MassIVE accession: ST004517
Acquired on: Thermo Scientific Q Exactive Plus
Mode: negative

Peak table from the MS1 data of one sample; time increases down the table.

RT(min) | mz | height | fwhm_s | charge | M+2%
10.03 | 411.2391 | 3.4e5 | 3 | 1 | -
10.03 | 179.1080 | 2.9e5 | 4 | 1 | -
10.03 | 585.3290 | 9.8e4 | 3 | 1 | -
10.03 | 871.4689 | 4.8e5 | 3 | 1 | 13
10.03 | 397.1692 | 1.5e5 | 4 | 1 | -
10.03 | 567.2999 | 1.4e5 | 4 | 1 | -
10.04 | 513.3436 | 2.7e5 | 4 | 1 | 8
10.04 | 415.2163 | 1.7e5 | 4 | 1 | -
10.04 | 505.2958 | 1.6e5 | 3 | 1 | -
10.05 | 413.2005 | 3.1e5 | 3 | 1 | 4
10.05 | 535.3756 | 1.3e5 | 3 | 1 | -
10.07 | 468.2143 | 3.8e5 | 3 | 1 | 6
10.08 | 485.2218 | 2.5e5 | 4 | 1 | -
10.08 | 431.2112 | 1.0e5 | 3 | 1 | -
10.08 | 487.2378 | 1.4e5 | 3 | 1 | -
10.08 | 304.1228 | 1.1e5 | 4 | - | -
10.09 | 469.2808 | 8.5e5 | 3 | 1 | 5
10.09 | 423.2754 | 3.7e5 | 3 | 1 | 4
10.09 | 869.4898 | 9.6e4 | 3 | 1 | -
10.10 | 627.3207 | 1.8e5 | 3 | 1 | 9
10.11 | 429.1952 | 4.0e5 | 4 | 1 | -
10.13 | 915.4970 | 5.2e5 | 3 | 1 | 17
10.14 | 475.2676 | 1.0e6 | 4 | 1 | 5
10.14 | 470.2754 | 9.2e5 | 3 | 1 | 6
10.14 | 146.9660 | 9.0e5 | 6 | - | -
10.14 | 492.2968 | 7.5e5 | 3 | 1 | 6
10.14 | 443.2568 | 4.1e5 | 3 | 1 | 33
10.14 | 492.2581 | 3.3e5 | 3 | 1 | 7
10.14 | 837.5979 | 2.7e5 | 2 | 1 | -
10.14 | 491.2864 | 1.9e5 | 17 | - | -
10.14 | 497.3119 | 1.5e5 | 4 | 1 | -
10.14 | 514.2786 | 1.5e5 | 3 | 1 | 19
10.14 | 419.2306 | 1.4e5 | 10 | 1 | -
10.14 | 373.1691 | 1.3e5 | 3 | 1 | -
10.14 | 553.2101 | 1.2e5 | 3 | 1 | 30
10.14 | 552.2021 | 1.1e5 | 3 | - | -
10.14 | 543.2550 | 1.0e5 | 4 | - | -
10.14 | 507.2048 | 1.0e5 | 4 | 1 | -
10.14 | 84.0091 | 9.4e4 | 10 | - | -
10.15 | 565.3221 | 2.5e5 | 4 | 1 | -
